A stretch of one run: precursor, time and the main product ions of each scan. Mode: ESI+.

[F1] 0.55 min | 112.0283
- m (4-15%): 75.0127,75.0427,83.0746,84.0133,94.0185,100.9909
- s (15-50%): 90.0162,99.0210
- vs (>50%): 93.0211,112.0277

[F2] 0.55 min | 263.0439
- m (4-15%): 86.0989,128.1059,131.0569,190.0662,207.0180
- s (15-50%): 182.1149,218.1364
- vs (>50%): 200.1292,228.1236,246.1341

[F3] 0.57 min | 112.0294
- m (4-15%): 92.9948,94.0291,100.0233,103.0237
- s (15-50%): 84.0144,90.0151,99.0199
- vs (>50%): 93.0218,112.0287

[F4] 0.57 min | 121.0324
- s (15-50%): 93.0702,95.0502,97.0305
- vs (>50%): 91.0550,103.0577,111.0073

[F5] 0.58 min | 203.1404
- m (4-15%): 128.0711,135.0778,149.0098,158.0812,172.0942,177.1044,185.1223,186.0745
- s (15-50%): 203.1408
- vs (>50%): 86.0967

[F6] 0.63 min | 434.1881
- m (4-15%): 169.0972,170.1056,201.0699,248.1231,249.1078,272.1416,432.1974,432.2290
- s (15-50%): 127.0863
- vs (>50%): 434.1886

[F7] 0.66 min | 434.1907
- m (4-15%): 129.1411,169.1002,178.0658,201.0701,201.1697,243.1516,257.1917,282.0919,323.0927
- vs (>50%): 434.1864

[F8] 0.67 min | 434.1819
- s (15-50%): 88.0766,166.0844,169.0943,200.0944,220.9960,297.0710,323.1546,432.1910
- vs (>50%): 201.0715,392.1750

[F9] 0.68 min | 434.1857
- m (4-15%): 140.0023,169.1003,172.0786,198.1568,201.0692,272.1431,306.1308,323.1578,392.1850
- vs (>50%): 434.1906

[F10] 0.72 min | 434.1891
- w (<4%): 120.0812,182.1315,204.0843,283.0451,304.1175,346.1023,432.1858
- m (4-15%): 169.0990,323.1588
- vs (>50%): 434.1884

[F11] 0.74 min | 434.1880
- w (<4%): 183.1188,252.0846,257.2109,310.0871
- m (4-15%): 127.0882,159.0578,169.0972,201.0718,289.1714
- vs (>50%): 434.1891

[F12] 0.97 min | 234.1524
- m (4-15%): 75.0633,132.9467,149.0611,153.1202,187.0228
- s (15-50%): 191.9718,215.1373,216.1441
- vs (>50%): 132.1035,187.1438

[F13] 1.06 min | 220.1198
- m (4-15%): 103.0812,114.0680,177.0400,184.1085,186.0583,203.0818,210.0293
- s (15-50%): 90.0543,202.1072
- vs (>50%): 220.1167

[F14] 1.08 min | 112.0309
- m (4-15%): 74.9752,75.0098,84.0146,88.0047,100.0137
- s (15-50%): 93.0207
- vs (>50%): 99.0205,112.0286

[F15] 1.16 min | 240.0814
- m (4-15%): 120.0899,134.0601,139.0344,180.0677,194.0013,194.0816
- s (15-50%): 135.0441,198.0777,199.0736
- vs (>50%): 152.0711

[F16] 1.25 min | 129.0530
- s (15-50%): 84.0778,100.0274
- vs (>50%): 129.0550

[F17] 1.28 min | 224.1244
- m (4-15%): 102.0474,112.0265,122.0306,132.0829,156.0791
- s (15-50%): 121.0854,166.0552
- vs (>50%): 120.0806,165.0549,224.1283

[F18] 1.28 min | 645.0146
- vs (>50%): 131.0513,201.1318,298.1449,312.1579,422.9828,443.9633,497.4449,502.5537,549.1536,552.9383

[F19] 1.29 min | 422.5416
- s (15-50%): 130.9997,162.0886,197.1093,342.8657,358.2694,359.0862,420.1862
- vs (>50%): 149.0119,167.0219,377.0244

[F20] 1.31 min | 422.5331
- s (15-50%): 192.0303,204.0380,225.9382,241.1541,376.0146,377.0230,380.7917,386.2287,397.9509
- vs (>50%): 130.9996

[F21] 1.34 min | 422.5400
- s (15-50%): 130.9996,172.0810,304.1378
- vs (>50%): 149.0122,167.0201,178.0619,254.9637,355.9510,371.9691,377.0151

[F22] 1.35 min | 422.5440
- s (15-50%): 131.0584,177.0803,264.9854,326.2841,377.3095,402.2130,420.1848
- vs (>50%): 131.0043,149.0129,377.0162

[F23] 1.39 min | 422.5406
- s (15-50%): 153.0025,357.8164,359.0125
- vs (>50%): 131.0013,227.2068,269.9365,305.0197,376.9882,377.0199,420.2356

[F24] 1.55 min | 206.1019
- m (4-15%): 117.0712,142.0663,143.0735,170.0655,189.0780
- s (15-50%): 118.0674,132.0803,144.0830,146.0609
- vs (>50%): 188.0714

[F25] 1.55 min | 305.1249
- m (4-15%): 86.0962,100.0410,132.9978,152.0770,155.0759,209.0589,227.0457,231.0797
- s (15-50%): 215.1404
- vs (>50%): 305.1225

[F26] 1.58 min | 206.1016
- w (<4%): 130.0676
- m (4-15%): 132.0812,159.0960,170.0627,190.0784
- s (15-50%): 118.0664,144.0809,189.0735
- vs (>50%): 146.0609,188.0704

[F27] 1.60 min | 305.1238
- m (4-15%): 110.0695,141.1068,174.1092,215.1550,219.0806,227.2023,231.0905,243.0929,303.1448
- vs (>50%): 305.1216

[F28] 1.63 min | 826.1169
- m (4-15%): 206.0968,434.4987,540.0038,558.0121,610.6517,623.0255,678.2073
- s (15-50%): 188.0706,205.1006
- vs (>50%): 622.0253

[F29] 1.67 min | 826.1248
- m (4-15%): 144.0812,189.0752,351.9555,393.9552,623.0184,668.9810,747.0115
- s (15-50%): 188.0706,205.0982
- vs (>50%): 622.0249

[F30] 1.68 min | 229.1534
- m (4-15%): 86.0956,116.9682,121.9325,132.1037,142.9778,161.9980,181.9576,196.0656
- vs (>50%): 116.0697,229.1567

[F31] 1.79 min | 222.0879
- m (4-15%): 75.0218,77.0362,111.0424,131.0056,149.0090,152.9986,204.0750,211.1047
- s (15-50%): 134.0621
- vs (>50%): 222.0871

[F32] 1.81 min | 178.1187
- m (4-15%): 116.0806,128.9953,154.9405
- s (15-50%): 88.0771,113.0362,131.0036,138.0614,144.0794
- vs (>50%): 119.0477,149.0102

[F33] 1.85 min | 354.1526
- m (4-15%): 116.0686,212.1426
- s (15-50%): 130.0312,147.0409,207.0606,225.0862,336.1401
- vs (>50%): 147.0582,224.0903,354.1483

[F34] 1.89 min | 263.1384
- w (<4%): 202.0959,229.1220
- s (15-50%): 263.1363
- vs (>50%): 261.1306

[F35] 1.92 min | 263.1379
- s (15-50%): 263.1364
- vs (>50%): 261.1314

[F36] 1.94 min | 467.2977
- m (4-15%): 86.0942,133.0847,225.1627,230.0471,231.1718,232.1771,344.1736,356.0641
- s (15-50%): 116.0717
- vs (>50%): 229.1555

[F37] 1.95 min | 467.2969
- w (<4%): 86.0961,350.1772
- m (4-15%): 117.0730,139.0533,230.1617,239.1489,308.1340
- s (15-50%): 116.0713,231.1691
- vs (>50%): 229.1546

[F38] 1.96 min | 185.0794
- m (4-15%): 110.0692,126.0445,135.0338,138.0624,170.1519,181.9493
- s (15-50%): 86.0962,139.0544,148.0579
- vs (>50%): 185.0786

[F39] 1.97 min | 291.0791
- m (4-15%): 86.0966,137.0611,157.0748,210.0932,221.0726,232.0757,245.0657
- s (15-50%): 159.0780
- vs (>50%): 289.0874,291.0771

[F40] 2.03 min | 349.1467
- w (<4%): 120.0792,159.0880,231.1654,278.1258
- m (4-15%): 201.1196,281.0859,330.1692,347.0977
- s (15-50%): 275.1101
- vs (>50%): 349.1466

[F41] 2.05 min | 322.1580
- w (<4%): 113.0709,219.1459,228.9773,311.1855,314.0956
- m (4-15%): 120.0824,247.1449
- s (15-50%): 304.1425,322.1574
- vs (>50%): 303.1418

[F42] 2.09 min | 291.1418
- m (4-15%): 104.0552,136.0815,185.0746,197.0014,217.9284,245.1112,251.0930
- s (15-50%): 200.0769
- vs (>50%): 259.1159,291.1431

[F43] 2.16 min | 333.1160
- m (4-15%): 84.0808,153.0672,199.1875,227.1734,231.0841,247.1602,275.1112,298.9975,331.1812
- vs (>50%): 333.1160

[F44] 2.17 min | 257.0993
- w (<4%): 137.0619,174.0963,177.0236,183.1082,184.9943,193.0449,223.0498,223.1239,255.1083
- vs (>50%): 257.1001

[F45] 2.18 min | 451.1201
- m (4-15%): 147.0681,186.0795,223.0673,231.0961,231.1212,371.1594,448.2555,449.1443,449.1913
- vs (>50%): 451.1224

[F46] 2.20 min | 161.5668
- m (4-15%): 119.0001,122.0401,129.9683,135.0295,145.0197,155.0214
- s (15-50%): 113.0367,126.0446,148.0569
- vs (>50%): 139.0521

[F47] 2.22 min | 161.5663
- m (4-15%): 100.9946,137.0141,138.0424,144.0584
- s (15-50%): 113.0364,119.0009,135.0488,139.0534
- vs (>50%): 126.0441,148.0549

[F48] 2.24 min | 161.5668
- m (4-15%): 117.0370,127.0392,128.0394,133.0108,152.0670
- s (15-50%): 80.9019,113.0371,126.0446,148.0587
- vs (>50%): 139.0511

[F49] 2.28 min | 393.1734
- m (4-15%): 120.0789,131.0905,136.0777,169.0250,231.1078,312.2171,352.6884,375.2201,391.1691
- vs (>50%): 393.1742

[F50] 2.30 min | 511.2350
- w (<4%): 162.0559,474.2329
- m (4-15%): 199.0713,325.1548,349.1779,350.1877,493.2146,509.2671
- vs (>50%): 509.1653,511.2368

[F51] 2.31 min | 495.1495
- w (<4%): 204.0750,227.0423,298.0979
- m (4-15%): 322.8141,350.0661,367.1664,367.8242,479.1805,493.1474
- vs (>50%): 495.1479

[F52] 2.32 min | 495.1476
- w (<4%): 187.1042,285.1060,386.1062,466.7219,493.2341
- m (4-15%): 249.0757,375.2063,478.1854,493.1457
- vs (>50%): 495.1458

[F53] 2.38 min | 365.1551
- w (<4%): 182.0801,277.0937
- m (4-15%): 305.1568
- vs (>50%): 363.1634,365.1574

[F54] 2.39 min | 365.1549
- s (15-50%): 305.1570,365.1594
- vs (>50%): 363.1628

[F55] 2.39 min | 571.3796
- w (<4%): 132.1023,199.1800,247.1895,365.1483
- m (4-15%): 246.1884,328.2036,571.3857
- s (15-50%): 86.0970,327.2025
- vs (>50%): 245.1862

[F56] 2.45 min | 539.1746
- w (<4%): 142.0556,187.1051,212.1035,222.0521,269.1423,371.1625,437.2455
- m (4-15%): 419.2200,537.2244
- vs (>50%): 539.1730

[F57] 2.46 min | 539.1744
- w (<4%): 200.1382,250.0505,439.2428,457.2154,460.2900,536.2504,537.1882
- m (4-15%): 124.9970,419.2289
- vs (>50%): 539.1745

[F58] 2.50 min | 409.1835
- s (15-50%): 409.1850
- vs (>50%): 407.1899

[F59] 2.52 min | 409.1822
- w (<4%): 233.0719,321.1151,363.1584,365.1537
- vs (>50%): 407.1885,409.1836

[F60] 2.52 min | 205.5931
- m (4-15%): 119.0033,126.0447,145.0162,181.0377,189.0452
- s (15-50%): 139.0524,148.0580,163.0277
- vs (>50%): 161.0646,183.0791

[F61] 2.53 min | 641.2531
- w (<4%): 134.0904,373.2338
- m (4-15%): 156.0121,177.1124,271.0322
- s (15-50%): 89.0603,133.0859,372.2323
- vs (>50%): 371.2280

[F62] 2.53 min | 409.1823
- w (<4%): 350.1861
- m (4-15%): 349.1838
- s (15-50%): 409.1840
- vs (>50%): 407.1888

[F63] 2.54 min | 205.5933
- m (4-15%): 119.0021,124.9896,145.0209,181.0362
- s (15-50%): 139.0497,148.0577,163.0286,189.0455
- vs (>50%): 161.0647,183.0775

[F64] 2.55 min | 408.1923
- m (4-15%): 350.1873
- vs (>50%): 349.1835,408.1930

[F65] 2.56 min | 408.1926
- m (4-15%): 350.1847
- vs (>50%): 349.1831,408.1922

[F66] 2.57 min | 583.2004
- w (<4%): 115.0406,230.0863,265.0970,390.2077,483.2729,580.1929
- m (4-15%): 271.0351,463.2512,464.2447
- vs (>50%): 583.1988

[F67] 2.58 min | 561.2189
- m (4-15%): 229.1231,259.1417,295.1318,559.1984,559.2421,559.2887,559.6712
- s (15-50%): 293.0154,482.2628
- vs (>50%): 481.2621

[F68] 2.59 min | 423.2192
- w (<4%): 267.1440
- m (4-15%): 263.1388,305.1555,317.0049,364.1748,377.0212,391.2014
- s (15-50%): 363.1661
- vs (>50%): 421.1694,423.2207

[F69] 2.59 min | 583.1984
- m (4-15%): 133.0890,271.0590,311.1434,355.1227,430.2949,458.2160,463.2484,483.2580,567.2693
- vs (>50%): 583.1992

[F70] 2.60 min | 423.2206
- w (<4%): 291.0821,391.1935
- m (4-15%): 131.0025,149.0125,213.1257,292.0956,363.1584,421.1120
- s (15-50%): 421.1681
- vs (>50%): 423.2182

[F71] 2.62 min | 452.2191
- w (<4%): 116.0742,257.1282,280.1293,282.1141,408.1930
- m (4-15%): 305.1552,349.1840,363.1658,407.1927
- vs (>50%): 452.2205

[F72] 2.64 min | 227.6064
- m (4-15%): 139.0511,145.0186,152.0616,174.0742,189.0452
- s (15-50%): 161.0654,163.0297,183.0779,207.0547
- vs (>50%): 205.0910

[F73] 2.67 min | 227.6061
- m (4-15%): 174.0710
- s (15-50%): 139.0521,145.0165,163.0271,181.0392,183.0770,189.0410,207.0532
- vs (>50%): 161.0646,205.0923

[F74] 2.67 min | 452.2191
- m (4-15%): 394.2147
- s (15-50%): 393.2111
- vs (>50%): 452.2185

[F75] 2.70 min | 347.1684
- w (<4%): 86.0817,86.0977,156.0732,176.0915,200.1374,201.1163
- m (4-15%): 187.1445,215.1348,345.1499
- vs (>50%): 347.1679

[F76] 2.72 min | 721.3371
- m (4-15%): 212.9832,305.1539,433.1938,636.3253
- s (15-50%): 120.0867,349.1915,439.1703,525.2925,618.6835
- vs (>50%): 721.3370

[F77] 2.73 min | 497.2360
- vs (>50%): 495.2421,497.2362

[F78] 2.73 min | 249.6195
- m (4-15%): 139.0523,189.0446
- s (15-50%): 145.0177,161.0664,163.0275,183.0792,205.0921,207.0546,233.0710
- vs (>50%): 227.1053

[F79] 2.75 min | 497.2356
- vs (>50%): 495.2414,497.2363

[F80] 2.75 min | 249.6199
- m (4-15%): 145.0167
- s (15-50%): 161.0650,163.0288,183.0812,189.0424,196.0864,205.0908,207.0544,233.0717
- vs (>50%): 227.1038

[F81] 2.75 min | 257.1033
- m (4-15%): 138.0318,148.0395,160.0460,249.0417
- s (15-50%): 147.0382,182.0577,204.0742,205.0151,235.0901
- vs (>50%): 257.1032

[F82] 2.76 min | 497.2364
- m (4-15%): 437.2363
- s (15-50%): 497.2378
- vs (>50%): 495.2419

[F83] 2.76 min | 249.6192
- m (4-15%): 139.0535,181.0385
- s (15-50%): 161.0654,163.0267,183.0790,189.0420,207.0533,233.0713
- vs (>50%): 205.0917,227.1052

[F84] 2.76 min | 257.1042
- m (4-15%): 161.0667,182.0602,207.0543,227.1042
- s (15-50%): 147.0372,174.0730,181.0620,204.0713,205.0182
- vs (>50%): 257.1055

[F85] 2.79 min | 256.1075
- m (4-15%): 116.0713,126.0444,161.0653,174.0685,203.0783,205.0899,207.0529,221.1571,240.1530
- vs (>50%): 256.1069

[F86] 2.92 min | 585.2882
- w (<4%): 451.2193,495.2420
- vs (>50%): 583.2944,585.2889

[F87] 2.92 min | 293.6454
- s (15-50%): 161.0662,163.0294,189.0437,196.0851,233.0695,249.1169,251.0810,277.0952
- vs (>50%): 207.0540,271.1317

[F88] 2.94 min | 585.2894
- m (4-15%): 525.2881
- s (15-50%): 585.2896
- vs (>50%): 583.2938

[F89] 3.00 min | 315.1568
- w (<4%): 161.0661,163.0286,196.0856,233.0710,271.1305
- m (4-15%): 207.0544,251.0798,277.0959,293.1435
- vs (>50%): 315.1575

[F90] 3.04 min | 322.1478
- m (4-15%): 89.0590,235.0952,277.0971
- s (15-50%): 136.0766,174.0728,182.0838,196.0928,249.1187
- vs (>50%): 164.0723,322.1441

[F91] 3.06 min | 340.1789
- w (<4%): 89.0588,133.0850,144.0774,166.0928,177.1113,207.0590,337.6722,338.6751
- m (4-15%): 338.1719
- vs (>50%): 340.1788

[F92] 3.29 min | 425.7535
- s (15-50%): 144.0782,177.1124,180.1019,188.1042,210.1171,232.1288
- vs (>50%): 89.0601,133.0859,166.0903,417.2411

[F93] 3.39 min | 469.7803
- s (15-50%): 144.0773,166.0900,177.1121,188.1039,210.1177,450.2776,461.2680,461.7662
- vs (>50%): 89.0595,133.0858

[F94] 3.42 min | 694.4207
- m (4-15%): 139.0768,180.0984,195.1284,380.2370,666.2278
- s (15-50%): 87.0453,133.0855,182.1113,654.1632
- vs (>50%): 694.4201

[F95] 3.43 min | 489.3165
- s (15-50%): 144.0779,177.1128,210.1156,221.1391,472.2885,483.2809,483.7801
- vs (>50%): 89.0606,133.0859,487.2617

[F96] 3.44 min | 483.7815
- m (4-15%): 131.0701,199.1255
- s (15-50%): 144.0785,166.0895,177.1125,188.1038,210.1154,221.1398
- vs (>50%): 89.0601,133.0859

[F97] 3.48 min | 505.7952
- m (4-15%): 155.0992,221.1380,232.1289
- s (15-50%): 144.0761,166.0903,177.1147,188.1022,210.1173
- vs (>50%): 89.0598,133.0859

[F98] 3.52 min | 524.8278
- m (4-15%): 87.0455,134.0889,265.1646
- s (15-50%): 166.0926,188.1040,221.1392,523.2741
- vs (>50%): 89.0605,133.0857,177.1127

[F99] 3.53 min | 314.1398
- m (4-15%): 86.0991,126.0906,162.0978,177.1208,249.0963,267.1091
- s (15-50%): 121.0642,145.0285
- vs (>50%): 177.0548,314.1393

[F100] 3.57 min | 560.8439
- m (4-15%): 87.0454,175.0955,265.1631
- s (15-50%): 102.0681,155.0996,199.1266,221.1378
- vs (>50%): 89.0606,133.0864,177.1121

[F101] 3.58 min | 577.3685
- s (15-50%): 193.0498,568.8535,569.3566,571.8348,575.3182,577.3640
- vs (>50%): 89.0599,133.0859,177.1130,571.3304

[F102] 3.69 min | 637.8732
- s (15-50%): 87.0445,166.0862,221.1356,232.1305,510.2255,635.3084,636.3026
- vs (>50%): 89.0608,133.0859,177.1116

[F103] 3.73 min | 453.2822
- s (15-50%): 102.0687,124.0806,146.0936,155.1016,166.0905,178.1146,221.1377
- vs (>50%): 89.0607,133.0874,177.1125

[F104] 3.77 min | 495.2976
- m (4-15%): 133.0859,144.0768,177.1147,188.1021,397.3286
- s (15-50%): 89.0591,415.3396,495.2978
- vs (>50%): 396.3257,414.3353

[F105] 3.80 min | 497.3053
- s (15-50%): 80.0548,124.0810,166.0929,188.1031,199.1259,215.1289,221.1393
- vs (>50%): 89.0606,133.0858,177.1135

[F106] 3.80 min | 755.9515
- s (15-50%): 87.0435,89.0582,144.0775,221.1412,744.9640,747.4382
- vs (>50%): 133.0870,753.4791,753.9722,755.9532

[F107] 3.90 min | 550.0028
- m (4-15%): 87.0433
- s (15-50%): 80.0545,102.0684,124.0808,155.0985,199.1286,221.1393
- vs (>50%): 89.0595,133.0858,177.1127

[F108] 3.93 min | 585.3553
- s (15-50%): 102.0685,155.1009,166.0912,188.1052,215.1285,216.1326,221.1371
- vs (>50%): 89.0596,133.0855,177.1109

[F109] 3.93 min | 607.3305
- w (<4%): 87.0457,115.0699,133.0858,584.6591,604.3981,605.2580,605.3440
- m (4-15%): 303.1724
- s (15-50%): 180.1017
- vs (>50%): 607.3298

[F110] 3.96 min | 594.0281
- s (15-50%): 102.0681,124.0812,199.1267,221.1378,246.9780,345.1782,591.3176
- vs (>50%): 89.0599,133.0858,177.1147

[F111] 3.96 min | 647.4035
- m (4-15%): 89.0601,133.0844,259.1509,303.1804,611.3692,630.3775
- s (15-50%): 216.1313,629.3841,647.4055
- vs (>50%): 215.1286

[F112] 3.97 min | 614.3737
- s (15-50%): 177.1122,188.0997,210.1167,221.1384,232.1293,243.1527,303.1710,319.1621
- vs (>50%): 89.0605,133.0856

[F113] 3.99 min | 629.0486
- s (15-50%): 124.0769,166.0906,221.1420,232.1288,265.1713,353.2156,624.0324
- vs (>50%): 89.0599,133.0847,177.1125

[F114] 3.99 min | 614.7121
- s (15-50%): 89.0591,146.0956,153.0806,166.0802,175.0995,199.1195,210.1176
- vs (>50%): 133.0871,177.1124,180.1030

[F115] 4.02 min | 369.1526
- m (4-15%): 174.0381,189.0892,218.0288,288.6808,290.9283,307.1114,367.1405
- s (15-50%): 309.1286,323.1446
- vs (>50%): 369.1501

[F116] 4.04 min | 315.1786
- m (4-15%): 95.0885,121.1025,136.0754,201.0553,212.2015,225.1630,290.1095
- s (15-50%): 229.1339,313.1616
- vs (>50%): 315.1756

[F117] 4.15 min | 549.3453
- m (4-15%): 133.0858,227.1592,301.1884,424.2557,425.2672
- s (15-50%): 199.1331,547.3205
- vs (>50%): 299.1759,300.1825,549.3442

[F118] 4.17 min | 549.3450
- m (4-15%): 225.1410,424.2613,426.2752
- s (15-50%): 199.1332,301.1874,425.2661,547.3338
- vs (>50%): 299.1751,300.1826,549.3453

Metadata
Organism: Homo sapiens
MS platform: maXis impact HD
Sample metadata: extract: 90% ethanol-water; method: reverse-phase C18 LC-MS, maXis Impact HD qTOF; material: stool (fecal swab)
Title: American Gut Phase 1 - Metabolomics
Repository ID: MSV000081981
